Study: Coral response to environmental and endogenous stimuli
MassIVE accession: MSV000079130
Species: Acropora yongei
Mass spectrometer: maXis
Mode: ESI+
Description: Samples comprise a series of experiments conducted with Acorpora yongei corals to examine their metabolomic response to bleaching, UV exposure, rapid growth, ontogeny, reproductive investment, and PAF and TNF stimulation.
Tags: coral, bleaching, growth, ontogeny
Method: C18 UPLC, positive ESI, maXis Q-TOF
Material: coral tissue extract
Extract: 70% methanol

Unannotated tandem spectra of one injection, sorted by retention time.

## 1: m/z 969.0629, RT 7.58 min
strong (>30%): 335.256 336.255 337.269 653.338 654.343
medium (5-30%): 112.011 333.274 335.135 337.124 338.103 338.273 339.150 506.854 623.155 627.081 653.841 655.344 787.778

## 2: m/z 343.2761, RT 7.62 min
strong (>30%): 105.071 107.083 117.068 131.084 145.100 159.115 163.114
medium (5-30%): 129.070 132.091 135.118 143.086 147.114 161.135 171.117 187.152 191.141 211.153 251.092

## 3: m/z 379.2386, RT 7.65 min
strong (>30%): 179.141
medium (5-30%): 109.062 119.083 123.082 123.112 135.080 161.135 165.087 180.145 181.148 223.089 235.083 243.214 244.880 314.901 317.286 335.178 377.305

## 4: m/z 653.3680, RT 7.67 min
strong (>30%): 337.270
medium (5-30%): 255.119 338.275 515.248 558.328 575.307 594.324 610.364 635.323 636.328 651.316
weak (<5%): 123.939 339.269 369.819 404.289 461.225 510.763 562.296

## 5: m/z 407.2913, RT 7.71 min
strong (>30%): 281.175 295.151
medium (5-30%): 103.034 107.958 121.102 133.103 169.052 179.075 185.131 197.145 222.134 259.035 282.175 291.236 296.149 303.189 381.301 405.297

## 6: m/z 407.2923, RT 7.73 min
strong (>30%): 169.054 219.098 281.172 282.181 295.154
medium (5-30%): 114.127 123.026 149.022 150.026 173.125 181.086 183.119 255.908 302.146 330.205 346.283 367.187 405.303

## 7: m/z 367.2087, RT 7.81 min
strong (>30%): 91.055 108.022 110.979 119.087 139.036 141.071 145.032 149.033 151.043 152.025 157.101 179.039 191.037 207.135 226.099 249.072 259.093 290.105

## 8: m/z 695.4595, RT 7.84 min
strong (>30%): 367.192
medium (5-30%): 169.105 184.070 236.097 331.221 335.155 336.224 367.341 368.194 369.205 385.184 385.227 387.300 388.201 422.230 560.125 611.248 675.415

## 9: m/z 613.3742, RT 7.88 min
strong (>30%): 121.103 181.124 195.115 196.117 209.125 211.149 225.166 250.169 319.205 553.324
medium (5-30%): 119.085 157.098 259.147 277.190 349.207 385.202 535.317 554.339

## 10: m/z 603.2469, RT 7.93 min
strong (>30%): 498.200 500.212 526.202 527.206 528.210 544.209
medium (5-30%): 179.144 213.112 271.227 322.267 409.242 413.209 483.222 501.208 513.416 525.189 529.204 543.203

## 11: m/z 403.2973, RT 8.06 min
strong (>30%): 363.288 385.269
medium (5-30%): 117.075 158.105 161.059 171.119 184.135 193.158 217.157 221.120 249.077 299.832 311.231 313.162 343.183 364.285 386.279 388.272

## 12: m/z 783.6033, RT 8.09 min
strong (>30%): 403.279
medium (5-30%): 184.070 226.946 386.260 401.242 401.321 403.217 404.284 405.296 407.272 408.293 424.245 508.863 534.990 540.903 598.343 609.361 642.771

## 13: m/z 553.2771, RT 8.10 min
strong (>30%): 140.044 140.969 179.139 193.108 201.113 235.132 236.204 237.107 239.099 240.117 288.924 296.153 315.124 321.208 362.288 431.345 485.338 487.279

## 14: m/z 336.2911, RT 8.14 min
strong (>30%): 129.982 131.002 137.090 151.085 167.021 178.129 181.161 187.131 196.140 205.143 209.070 218.089 224.157 252.940 257.225 279.157 302.171 315.191

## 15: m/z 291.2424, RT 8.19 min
strong (>30%): 91.053 105.070 107.085 121.100 171.116
medium (5-30%): 95.086 97.103 109.104 116.062 129.071 131.088 133.102 135.118 136.081 136.116 147.120 153.034 175.147

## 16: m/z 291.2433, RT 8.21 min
strong (>30%): 105.069 121.101 133.099 163.146
medium (5-30%): 93.066 95.084 107.086 117.071 119.085 131.085 143.086 145.102 147.116 149.130 159.117 164.149 175.110 185.131

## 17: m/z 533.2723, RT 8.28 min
strong (>30%): 515.241 516.243
medium (5-30%): 167.054 263.147 274.149 274.987 400.011 426.268 474.305 477.264 489.264 500.217 501.273 505.261 516.296 516.514 517.242 531.257

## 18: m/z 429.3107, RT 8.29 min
strong (>30%): 158.968 411.278 427.336
medium (5-30%): 125.132 129.994 157.098 159.118 161.029 215.098 250.181 252.127 282.944 296.003 306.298 307.239 329.092 348.278 373.333

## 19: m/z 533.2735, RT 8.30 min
strong (>30%): 515.243 516.245
medium (5-30%): 189.130 367.145 447.304 476.223 477.227 477.271 487.263 505.253 506.264 506.831 515.316 517.245 519.241
weak (<5%): 123.941 251.922 347.120

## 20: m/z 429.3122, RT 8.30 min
strong (>30%): 184.119 427.336
medium (5-30%): 106.064 112.078 147.045 158.959 159.120 160.971 184.884 197.133 233.128 306.211 317.109 351.311 373.314 388.143 397.281 427.247

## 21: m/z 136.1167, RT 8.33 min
strong (>30%): 106.063 120.079 121.088 134.094
medium (5-30%): 91.054 92.052 93.067 95.071 105.043 105.951 107.068 119.074 122.090 123.088 133.087
weak (<5%): 94.061

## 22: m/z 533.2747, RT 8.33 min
strong (>30%): 515.244 516.245
medium (5-30%): 107.969 153.054 219.098 226.066 239.156 265.127 282.101 287.094 296.199 301.209 331.212 500.223 501.381 505.253 506.272 531.367

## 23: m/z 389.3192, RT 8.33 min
strong (>30%): 179.143
medium (5-30%): 107.087 109.065 121.099 123.080 133.102 135.075 137.135 149.101 149.131 160.119 161.130 176.150 177.127 177.164 180.146 201.130 372.135

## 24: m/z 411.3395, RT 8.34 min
strong (>30%): 121.064 135.080 147.080 149.132 173.097 175.111 191.106 201.124 227.142 353.282
medium (5-30%): 95.086 97.099 135.115 161.097 188.111 189.090 255.179 354.290

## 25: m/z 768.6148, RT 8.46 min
strong (>30%): 184.073
medium (5-30%): 186.077 333.967 339.268 359.253 362.917 398.314 437.165 466.889 473.236 480.307 520.880 542.957 565.288 574.800 586.304 709.318 715.756

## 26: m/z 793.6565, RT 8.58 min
strong (>30%): 184.073 381.302
medium (5-30%): 158.962 218.921 226.952 301.078 382.294 385.224 398.889 435.277 435.321 454.342 465.247 492.940 550.241 654.199 732.507 790.559

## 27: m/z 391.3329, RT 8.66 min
strong (>30%): 179.142 180.148
medium (5-30%): 124.119 133.098 137.097 151.147 161.137 168.997 174.132 175.145 178.168 178.915 193.152 193.236 207.178 235.099 319.186 331.295

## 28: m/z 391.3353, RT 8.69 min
strong (>30%): 123.080 179.142
medium (5-30%): 96.086 108.088 109.067 119.104 121.103 123.119 137.102 151.112 161.130 165.123 173.104 278.151 317.290 327.120 349.270 359.286

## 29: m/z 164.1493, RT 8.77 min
strong (>30%): 134.097 135.104
medium (5-30%): 91.052 94.066 107.076 115.054 117.065 119.074 120.079 120.103 121.091 128.970 130.069 133.112 136.109 147.088 148.109 149.121

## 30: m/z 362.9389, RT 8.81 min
strong (>30%): 149.018 158.964 164.939 191.913 194.999 208.056 216.932 225.143 226.950 259.089 275.202 277.140 289.246 318.177 347.180 361.242
medium (5-30%): 121.098 361.172

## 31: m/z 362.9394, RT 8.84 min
strong (>30%): 90.975 127.072 149.024 158.962 165.090 195.097 196.989 207.116 242.235 251.162 264.865 301.114 305.130 321.267 348.317 361.192 361.253
medium (5-30%): 182.022

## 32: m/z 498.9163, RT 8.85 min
strong (>30%): 158.962 226.951
medium (5-30%): 153.052 184.890 218.110 224.943 240.078 253.096 293.176 319.264 329.201 453.027 453.247 496.325 496.527 496.842 497.269 497.352

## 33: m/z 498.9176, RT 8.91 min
strong (>30%): 158.962 226.952
medium (5-30%): 101.058 137.128 169.085 192.205 229.958 237.141 252.159 363.251 365.318 436.179 451.276 456.345 469.322 496.336 496.548 496.828

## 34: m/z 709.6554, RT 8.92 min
strong (>30%): 365.301 367.317
medium (5-30%): 366.303 368.320
weak (<5%): 153.122 158.964 226.950 252.231 288.914 304.906 309.171 315.180 364.310 365.153 365.663 369.319 399.247 471.419

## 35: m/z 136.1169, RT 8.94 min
strong (>30%): 106.063 120.081 121.088
medium (5-30%): 91.053 93.072 93.977 104.048 105.053 105.068 107.066 119.070 121.130 122.092 124.072 134.096
weak (<5%): 108.084 121.859 123.094

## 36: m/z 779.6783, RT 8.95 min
strong (>30%): 216.926 365.301 367.316
medium (5-30%): 226.950 226.976 243.941 302.915 325.161 366.304 368.324 370.420 435.322 436.278 437.207 437.867 451.291 578.344 593.795

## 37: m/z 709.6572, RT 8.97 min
strong (>30%): 365.303 367.318 368.323
medium (5-30%): 121.065 129.090 218.924 265.954 341.294 362.927 363.130 366.128 430.313 481.825 519.246 548.130 575.181 576.299 578.293

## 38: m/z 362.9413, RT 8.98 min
strong (>30%): 123.044 158.963 274.195 294.960 361.242
medium (5-30%): 90.977 133.100 159.970 179.139 226.947 263.199 305.171 307.197 308.154 323.220 343.187 361.168 361.319

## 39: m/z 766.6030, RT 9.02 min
strong (>30%): 184.075
medium (5-30%): 178.870 185.069 186.050 216.924 226.955 227.947 270.976 291.118 339.001 359.880 406.960 439.874 455.202 458.372 466.284 527.168 584.715

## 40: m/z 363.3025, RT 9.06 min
strong (>30%): 122.978 123.078 123.119 137.095 148.118 158.962 159.118 179.145 201.127 307.229 359.298
medium (5-30%): 135.078 188.105 274.222 332.259 346.283 347.150 359.257

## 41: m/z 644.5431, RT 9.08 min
strong (>30%): 262.254 500.480 501.484 518.492 519.495
medium (5-30%): 123.944 137.093 142.163 200.955 226.949 263.250 268.276 277.179 280.266 337.061 367.309 520.495 642.430

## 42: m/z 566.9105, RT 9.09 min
strong (>30%): 226.951
medium (5-30%): 90.975 158.964 200.064 200.143 200.955 212.131 225.071 279.101 291.915 307.180 318.862 423.250 428.832 527.376 551.344 564.463 565.305

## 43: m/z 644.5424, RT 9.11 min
strong (>30%): 500.480 518.489 519.491
medium (5-30%): 109.098 133.102 138.029 145.048 193.205 216.897 233.898 254.887 263.252 299.034 367.859 415.226 501.485 502.483 520.509

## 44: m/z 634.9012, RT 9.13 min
strong (>30%): 226.952 362.927
medium (5-30%): 61.917 98.069 181.089 249.160 259.926 294.943 295.124 308.179 367.158 430.919 573.451 592.256 594.820 632.503 633.132 633.172

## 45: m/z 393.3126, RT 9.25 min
strong (>30%): 149.024
medium (5-30%): 107.081 111.078 122.031 149.082 150.030 151.074 156.979 169.046 174.130 245.127 247.175 279.178 281.174 282.181 349.186 351.283 376.324

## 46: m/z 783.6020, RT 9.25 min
strong (>30%): 393.298 394.301 413.266
medium (5-30%): 414.269
weak (<5%): 158.960 226.949 301.143 306.891 375.005 378.927 379.923 392.261 395.307 410.276 413.797 415.270 418.780 430.244

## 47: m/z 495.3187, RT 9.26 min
strong (>30%): 122.094 128.068 158.961 195.066 207.098 207.178 226.944 235.921 265.153 272.925 333.171 357.149 362.842 363.187 379.245 389.235 492.800 493.379

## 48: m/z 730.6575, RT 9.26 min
strong (>30%): 393.299
medium (5-30%): 158.966 165.054 200.947 201.958 221.076 234.892 240.905 320.870 328.220 364.193 393.416 394.306 395.306 404.915 413.270 432.919 528.407

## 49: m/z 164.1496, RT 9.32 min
strong (>30%): 134.097 135.104 148.110 149.120
medium (5-30%): 115.054 118.064 119.026 119.057 120.081 121.069 121.088 122.097 131.072 136.111 137.144 150.121
weak (<5%): 136.025

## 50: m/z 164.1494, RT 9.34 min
strong (>30%): 134.096 135.104
medium (5-30%): 89.947 93.062 94.068 104.057 107.073 118.063 120.080 120.945 121.087 136.111 148.112 149.120
weak (<5%): 106.066 113.033 146.080 147.095

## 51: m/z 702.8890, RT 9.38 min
strong (>30%): 226.953 393.298
medium (5-30%): 113.060 140.958 158.962 185.082 207.098 227.949 247.131 252.883 281.166 294.941 303.085 333.137 347.217 355.116 362.929 383.297

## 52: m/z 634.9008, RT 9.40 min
strong (>30%): 226.952 362.929 430.915
medium (5-30%): 158.965 172.116 227.952 263.212 297.127 348.877 363.244 364.926 391.188 394.316 432.972 461.307 464.377 485.361 530.228

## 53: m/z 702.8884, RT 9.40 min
strong (>30%): 200.949 226.950 294.936 362.924
medium (5-30%): 227.955 234.998 277.935 310.299 362.842 373.199 399.255 430.824 430.916 434.821 447.288 459.373 473.851 682.834

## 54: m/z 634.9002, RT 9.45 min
strong (>30%): 158.963 226.949
medium (5-30%): 197.972 216.914 226.892 232.093 293.212 301.147 332.109 362.853 362.921 393.304 394.287 484.505 515.442 585.270 599.433 632.398

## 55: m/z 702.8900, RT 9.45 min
strong (>30%): 226.950
medium (5-30%): 135.091 158.961 165.089 180.072 200.957 277.178 311.154 313.282 329.156 343.790 362.927 363.223 381.292 394.295 434.907 511.415 527.274

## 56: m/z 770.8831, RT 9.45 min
strong (>30%): 184.074 226.950 362.925 430.912
medium (5-30%): 158.965 184.095 185.079 204.064 227.958 268.957 280.908 294.930 352.913 361.273 378.933 395.323 400.237 768.581

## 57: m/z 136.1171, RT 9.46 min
strong (>30%): 120.080 121.088
medium (5-30%): 91.054 106.064 118.066 122.092 134.096
weak (<5%): 92.054 93.067 94.064 96.077 103.053 104.058 107.069 117.056 119.072 123.052 133.083

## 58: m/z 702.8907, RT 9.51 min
strong (>30%): 226.952
medium (5-30%): 158.960 216.917 227.958 242.845 259.925 279.899 294.934 295.945 338.868 362.926 364.340 369.900 393.308 430.914 491.412 498.822 498.901

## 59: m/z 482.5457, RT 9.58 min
strong (>30%): 90.973 121.063 139.109 210.119 226.084 232.916 236.896 238.117 240.274 254.286 255.119 258.279 268.296 279.151 327.153 409.230 464.527 465.514

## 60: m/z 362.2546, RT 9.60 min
strong (>30%): 90.977 123.079 126.029 145.025 158.964 172.114 179.142 204.079 241.053 242.062 258.091 261.147 307.163 358.353
medium (5-30%): 226.950 317.234

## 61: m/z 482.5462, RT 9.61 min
strong (>30%): 104.101 138.097 140.965 190.090 200.952 226.249 226.941 230.922 252.144 254.283 255.298 255.915 259.279 282.329 301.142 413.272 441.310 464.521

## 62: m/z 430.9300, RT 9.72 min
strong (>30%): 158.965
medium (5-30%): 90.975 184.882 186.893 200.868 226.954 249.195 303.145 311.293 311.827 345.163 345.311 371.265 375.318 393.288 414.348 428.356 429.312

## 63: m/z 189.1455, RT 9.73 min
strong (>30%): 134.096 149.119
medium (5-30%): 118.062 145.090 148.114 150.124 158.096 160.094 160.111 173.105 174.117 175.113

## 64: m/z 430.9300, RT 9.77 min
strong (>30%): 158.964 226.951
medium (5-30%): 90.977 124.934 133.027 149.028 158.912 198.991 235.154 260.777 271.153 281.046 296.840 317.194 359.242 362.251 411.287 428.310

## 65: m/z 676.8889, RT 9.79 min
strong (>30%): 200.952 336.929
medium (5-30%): 150.133 158.960 201.068 202.958 226.950 245.954 266.971 304.199 374.212 449.008 454.843 474.385 503.336 514.874 539.407 673.564

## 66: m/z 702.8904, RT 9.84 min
strong (>30%): 216.929 226.950 362.923
medium (5-30%): 135.001 158.966 287.070 294.864 294.941 337.258 363.923 382.775 427.276 503.789 506.164 599.566 637.494 640.850 700.492

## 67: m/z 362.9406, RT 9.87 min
strong (>30%): 90.974 113.079 121.098 150.130 158.964 179.142 182.898 230.061 232.060 238.117 246.237 307.117 358.725 361.198 361.296
medium (5-30%): 212.885 226.952

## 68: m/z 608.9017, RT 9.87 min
strong (>30%): 200.953
medium (5-30%): 135.013 145.101 168.188 199.873 226.953 265.963 268.840 268.938 269.176 270.867 270.969 281.089 336.937 337.855 421.180 480.872 518.107

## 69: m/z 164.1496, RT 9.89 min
strong (>30%): 134.096 135.104 149.120
medium (5-30%): 105.038 107.087 119.061 120.081 121.085 122.103 136.108 146.091 146.095 147.100 148.111 162.130
weak (<5%): 91.062 115.069 119.089

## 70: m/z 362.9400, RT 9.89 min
strong (>30%): 149.123 158.964 161.095 163.132 179.139 201.130 226.947 230.073 232.054 240.059 241.059 242.058 344.235 347.151 360.163
medium (5-30%): 90.976 197.081 320.332

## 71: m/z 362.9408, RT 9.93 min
strong (>30%): 158.963 160.973 179.137 226.951
medium (5-30%): 90.977 109.065 159.967 180.142 225.106 230.058 277.033 277.179 294.946 307.232 317.169 361.213 361.237 361.264

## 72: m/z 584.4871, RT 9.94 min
strong (>30%): 107.965 158.963 163.073 174.936 226.954 231.106 242.925 243.947 246.106 249.155 250.102 251.922 265.970 320.951 359.249 363.338 524.328 554.385

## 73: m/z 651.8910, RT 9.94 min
strong (>30%): 158.967 175.954 200.952 226.949 584.462
medium (5-30%): 159.972 162.043 174.943 229.122 243.941 244.975 265.146 493.050 502.200 516.198 581.466 585.467 589.482

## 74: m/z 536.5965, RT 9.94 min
strong (>30%): 158.965 166.093 167.108 173.078 197.984 198.090 200.954 209.231 230.927 243.068 261.867 278.868 279.204 309.805 312.240 408.791 445.253 465.273
